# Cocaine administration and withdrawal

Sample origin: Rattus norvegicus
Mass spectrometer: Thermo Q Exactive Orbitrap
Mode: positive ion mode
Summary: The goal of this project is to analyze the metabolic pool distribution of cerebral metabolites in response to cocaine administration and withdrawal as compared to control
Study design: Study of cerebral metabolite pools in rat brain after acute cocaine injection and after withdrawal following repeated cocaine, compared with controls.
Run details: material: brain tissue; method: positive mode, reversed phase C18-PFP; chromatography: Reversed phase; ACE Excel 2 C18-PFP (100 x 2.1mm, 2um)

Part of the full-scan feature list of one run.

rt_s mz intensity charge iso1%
321 444.3 4.3e4 - -
321 576.2 3.6e4 - -
321 532.4 3.5e4 - -
321 535.2 8.3e4 - -
321 661.3 3.9e4 - -
321 563.2 2.3e4 - -
322 245.3 9.7e4 - -
322 522.2 4.9e4 - -
322 228.4 4.4e4 - -
322 471.3 3.7e4 - -
322 514.3 3.1e4 - -
322 497.2 7.7e4 - -
322 244.1 6.9e4 - -
322 536.2 6.4e4 - -
322 494.2 6.3e4 1 48
322 255.0 5.5e4 - -
322 289.2 5.5e4 - -
322 501.3 5.3e4 - -
322 470.3 5.1e4 - -
322 500.3 4.7e4 - -
322 439.4 4.6e4 - -
322 464.3 4.5e4 - -
322 614.3 4.4e4 - -
322 537.4 4.4e4 1 44
322 246.3 3.9e4 - -
322 904.6 3.4e4 - -
322 229.2 2.8e4 - -
322 518.5 2.4e4 - -
322 237.2 5.4e4 - -
322 271.2 2.7e4 - -
322 476.0 2.7e4 - -
322 515.1 2.4e4 - -
322 887.6 2.2e4 - -
322 307.7 2.2e4 - -
323 790.4 2.6e4 - -
323 519.5 2.4e4 - -
323 368.2 6.2e4 - -
323 200.1 5.2e4 - -
323 301.2 3.1e4 - -
323 373.3 2.9e4 - -
323 619.5 2.4e4 - -
323 428.1 2.3e4 - -
323 557.8 2.2e4 - -
324 283.0 4.9e4 - -
324 300.4 4.3e4 - -
324 302.1 3.3e4 - -
324 379.3 3.1e4 - -
324 254.4 2.9e4 - -
324 299.2 2.8e4 - -
324 635.6 2.7e4 - -
324 357.1 2.6e4 - -
324 275.1 2.5e4 - -
324 481.2 2.4e4 - -
324 207.2 2.4e4 - -
324 388.2 2.3e4 - -
324 568.5 2.2e4 - -
324 324.3 2.2e4 - -
324 343.4 2.2e4 - -
324 663.4 3.3e4 - -
324 374.2 2.5e4 - -
324 526.3 2.4e4 - -
325 714.3 6.2e4 1 65
325 640.4 4.2e4 - -
325 719.5 4.0e4 1 44
325 641.4 3.2e4 - -
325 630.4 3.2e4 1 54
325 767.5 3.0e4 - -
325 810.4 2.4e4 - -
325 318.1 7.8e4 - -
325 639.5 5.4e4 - -
325 586.2 3.6e4 1 53
325 664.3 3.2e4 - -
325 385.3 3.0e4 - -
325 410.5 2.3e4 - -
325 515.6 2.3e4 - -
325 539.2 2.3e4 - -
325 421.3 2.2e4 - -
326 634.3 7.8e4 1 57
326 679.6 6.5e4 - -
326 503.4 5.1e4 - -
326 415.4 5.0e4 - -
326 595.4 4.9e4 - -
326 678.4 4.9e4 - -
326 498.4 4.9e4 1 52
326 323.3 4.3e4 - -
326 542.3 3.7e4 - -
326 283.4 3.6e4 - -
326 722.5 3.6e4 1 62
326 544.4 3.5e4 - -
326 366.2 3.4e4 - -
326 683.6 3.3e4 - -
326 516.1 3.1e4 - -
326 682.4 3.1e4 - -
326 327.3 3.1e4 - -
326 727.5 3.1e4 1 73
326 287.2 3.0e4 - -
326 304.3 2.8e4 - -
326 322.3 2.8e4 - -
326 545.4 2.8e4 - -
326 501.5 2.7e4 - -
326 479.1 2.5e4 - -
326 425.9 2.5e4 - -
326 129.2 2.3e4 - -
326 554.5 2.3e4 - -
326 894.3 2.2e4 - -
326 546.3 9.6e4 1 49
326 502.3 9.3e4 - -
326 590.4 7.7e4 1 62
326 463.5 6.6e4 - -
326 419.4 6.2e4 - -
326 458.3 6.1e4 - -
326 551.4 5.9e4 - -
326 459.4 5.0e4 1 39
326 414.2 4.3e4 - -
326 552.5 3.4e4 - -
326 543.4 2.9e4 - -
326 369.4 2.6e4 - -
326 416.3 2.5e4 - -
326 585.4 2.4e4 - -
326 278.1 2.3e4 - -
326 520.4 5.9e4 - -
327 478.3 7.0e4 1 38
327 393.4 4.8e4 - -
327 511.4 2.3e4 - -
327 607.1 9.1e4 - -
327 290.1 6.8e4 - -
327 273.2 6.2e4 - -
327 533.2 5.8e4 - -
327 290.9 4.6e4 - -
327 621.2 3.9e4 - -
327 516.5 3.5e4 - -
327 613.3 3.4e4 - -
327 574.5 2.9e4 - -
327 563.5 2.4e4 - -
327 582.1 2.3e4 - -
327 407.4 2.2e4 - -
328 607.5 8.2e4 - -
328 566.2 6.3e4 1 58
328 569.3 6.1e4 - -
328 265.2 3.7e4 - -
328 469.6 3.3e4 - -
328 575.6 2.2e4 - -
328 550.3 2.2e4 - -
328 606.2 9.7e4 - -
328 605.4 8.0e4 - -
328 536.3 5.2e4 - -
328 573.4 4.2e4 - -
328 353.3 3.6e4 - -
328 905.8 3.5e4 - -
328 622.2 3.0e4 1 49
328 512.4 2.7e4 - -
328 620.9 2.7e4 - -
328 519.8 2.7e4 - -
328 589.6 2.6e4 - -
328 791.5 2.3e4 - -
328 531.6 2.2e4 - -
328 570.4 4.6e4 - -
328 718.3 3.7e4 - -
328 338.5 3.2e4 - -
328 604.4 3.1e4 - -
328 328.2 2.9e4 - -
328 578.4 2.9e4 - -
328 438.3 2.9e4 - -
328 251.2 2.6e4 - -
328 517.5 2.4e4 - -
328 487.5 2.4e4 - -
328 302.3 2.3e4 - -
328 540.0 2.3e4 - -
329 443.5 3.0e4 - -
329 426.4 2.8e4 - -
329 385.3 2.8e4 - -
329 472.2 2.3e4 - -
329 642.9 2.2e4 - -
329 643.9 2.2e4 - -
329 614.3 5.2e4 - -
329 688.0 4.5e4 - -
329 429.4 2.7e4 - -
329 731.4 2.2e4 - -
330 282.6 5.0e4 - -
330 350.2 2.6e4 - -
330 465.4 2.3e4 - -
330 879.6 2.2e4 - -
330 351.4 7.6e4 1 33
330 104.3 5.0e4 - -
330 160.4 4.1e4 - -
330 657.2 3.6e4 1 64
330 345.4 3.2e4 - -
330 556.3 2.9e4 - -
330 664.4 2.6e4 - -
330 457.6 2.4e4 - -
330 482.2 2.4e4 - -
330 287.3 2.3e4 - -
331 332.0 8.7e4 - -
331 420.2 5.9e4 - -
331 425.4 4.6e4 - -
331 496.4 4.4e4 - -
331 330.2 4.3e4 - -
331 166.1 3.3e4 - -
331 334.2 2.9e4 - -
331 473.3 2.5e4 - -
331 497.4 2.4e4 - -
331 468.3 2.2e4 - -
331 315.0 5.5e4 - -
331 292.2 3.2e4 - -
331 313.2 2.6e4 - -
331 760.4 2.2e4 - -
332 379.4 7.7e4 - -
332 680.3 3.5e4 - -
332 777.6 2.5e4 - -
332 339.2 2.3e4 - -
332 485.2 2.2e4 - -
332 677.8 6.6e4 - -
332 544.3 3.9e4 - -
332 679.6 3.8e4 - -
332 693.2 3.3e4 - -
332 651.3 3.2e4 - -
332 681.3 3.1e4 - -
332 442.5 2.3e4 - -
333 502.4 8.6e4 - -
333 300.3 8.1e4 - -
333 316.3 7.1e4 - -
333 641.3 6.6e4 - -
333 326.3 4.8e4 - -
333 656.2 4.5e4 - -
333 638.1 4.3e4 - -
333 318.2 4.3e4 - -
333 356.3 3.0e4 - -
333 645.5 2.6e4 - -
333 270.4 2.6e4 - -
333 685.6 2.5e4 - -
333 355.3 6.4e4 - -
333 301.2 5.2e4 - -
333 730.7 4.0e4 - -
333 303.4 3.9e4 - -
333 729.8 3.7e4 - -
333 583.6 3.7e4 - -
333 575.6 2.8e4 - -
333 588.4 2.5e4 - -
333 650.3 2.1e4 - -
334 422.2 8.7e4 1 45
334 371.5 6.6e4 - -
334 95.5 2.8e4 - -
334 439.3 2.5e4 - -
334 862.5 2.5e4 - -
334 622.4 2.2e4 - -
334 333.2 4.6e4 - -
334 864.7 2.2e4 - -
334 335.2 7.4e4 - -
334 427.3 5.7e4 - -
334 296.3 5.6e4 - -
334 614.2 4.6e4 - -
334 364.3 4.3e4 - -
334 687.3 3.2e4 - -
334 279.2 3.2e4 - -
334 428.4 2.9e4 - -
334 899.7 2.8e4 - -
334 757.5 2.3e4 - -
334 907.8 2.2e4 - -
334 449.2 2.2e4 - -
335 882.9 2.2e4 - -
335 233.3 2.4e4 - -
336 256.4 6.0e4 - -
336 456.3 5.6e4 - -
336 288.8 4.2e4 - -
336 282.4 3.5e4 - -
336 263.0 2.5e4 - -
336 541.3 2.3e4 - -
336 461.5 3.8e4 - -
336 689.2 3.7e4 - -
336 457.3 3.6e4 - -
336 537.4 3.3e4 - -
336 896.4 2.7e4 - -
336 881.4 2.7e4 - -
336 489.4 2.2e4 - -
336 274.5 2.2e4 - -
337 688.2 5.1e4 - -
337 403.4 4.1e4 - -
337 398.3 3.8e4 - -
337 903.8 2.9e4 - -
337 876.6 2.7e4 - -
337 479.1 2.5e4 - -
337 459.2 2.5e4 - -
337 792.5 2.3e4 - -
337 786.2 2.3e4 - -
337 255.1 2.3e4 - -
337 552.5 2.3e4 - -
337 387.3 2.3e4 - -
337 918.3 2.2e4 1 80
337 437.6 2.2e4 - -
337 538.3 8.3e4 1 35
337 346.1 8.1e4 - -
337 566.3 6.7e4 - -
337 342.3 6.2e4 - -
337 563.3 5.8e4 - -
337 351.4 5.3e4 - -
337 881.9 4.2e4 - -
337 744.2 4.1e4 - -
337 562.4 3.9e4 - -
337 553.3 3.9e4 1 50
337 879.7 2.9e4 - -
337 760.6 2.9e4 - -
337 759.5 2.8e4 - -
337 655.9 2.8e4 - -
337 685.2 2.6e4 - -
337 460.4 2.4e4 - -
337 707.5 2.3e4 - -
337 638.6 2.3e4 - -
337 584.0 2.3e4 - -
337 762.6 2.3e4 - -
337 748.4 2.2e4 - -
337 753.3 2.2e4 - -
337 654.3 2.2e4 - -
337 565.3 7.3e4 - -
337 345.0 6.9e4 - -
337 341.1 6.4e4 - -
337 567.3 5.5e4 1 42
337 464.4 4.5e4 1 47
337 352.4 4.4e4 - -
337 547.2 3.5e4 - -
337 751.4 3.3e4 - -
337 478.5 3.1e4 - -
337 283.3 3.0e4 - -
337 569.5 2.9e4 - -
337 471.3 2.7e4 - -
337 340.3 2.7e4 - -
337 888.6 2.5e4 - -
337 909.1 2.4e4 - -
337 863.8 2.4e4 - -
337 655.1 2.3e4 - -
338 648.6 8.3e4 - -
338 336.5 5.2e4 - -
338 713.3 3.9e4 - -
338 299.3 2.2e4 - -
338 766.3 2.2e4 - -
338 659.6 2.2e4 - -
338 708.3 7.1e4 1 48
338 687.7 5.1e4 - -
338 683.3 4.9e4 1 52
338 710.2 4.3e4 1 57
338 749.7 4.0e4 - -
338 906.3 3.7e4 1 57
338 505.3 3.7e4 - -
338 904.2 3.3e4 - -
338 786.6 3.2e4 - -
338 722.4 2.9e4 - -
338 386.2 2.8e4 - -
338 865.5 2.8e4 - -
338 559.4 2.6e4 - -
338 490.4 2.5e4 - -
338 730.2 2.4e4 - -
338 491.3 2.3e4 - -
338 479.4 2.3e4 - -
338 791.3 2.3e4 - -
338 548.4 2.2e4 - -
339 327.3 8.5e4 1 29
339 361.2 5.2e4 - -
339 613.7 5.0e4 - -
339 688.8 4.4e4 - -
339 160.3 3.7e4 - -
339 362.3 3.3e4 - -
339 322.2 9.1e4 1 33
339 305.3 4.7e4 - -
340 622.4 2.2e4 - -
340 604.5 3.4e4 - -
340 486.2 2.5e4 - -
340 493.1 2.4e4 - -
340 890.3 2.2e4 - -
340 357.2 9.3e4 1 37
340 616.6 5.8e4 - -
340 618.6 4.0e4 - -
340 356.5 3.8e4 - -
340 638.4 3.4e4 - -
340 904.8 2.8e4 - -
340 705.5 2.8e4 - -
340 507.3 2.7e4 - -
340 516.5 2.7e4 - -
340 424.1 2.5e4 - -
340 623.3 2.2e4 - -
340 510.4 2.2e4 - -
341 616.2 7.5e4 - -
341 96.1 7.3e4 - -
341 339.3 6.8e4 - -
341 335.3 4.0e4 - -
341 971.3 3.5e4 - -
341 737.8 3.2e4 - -
341 818.4 3.1e4 - -
341 476.7 3.0e4 - -
341 618.0 2.8e4 - -
341 515.4 2.6e4 - -
341 743.2 2.2e4 - -
341 614.2 6.4e4 - -
341 615.4 6.4e4 - -
341 698.2 5.4e4 1 45
341 298.3 4.7e4 - -
341 303.3 4.4e4 - -
341 703.4 4.1e4 - -
341 716.4 3.8e4 1 65
341 791.5 2.9e4 - -
341 453.3 2.8e4 - -
341 693.6 2.6e4 - -
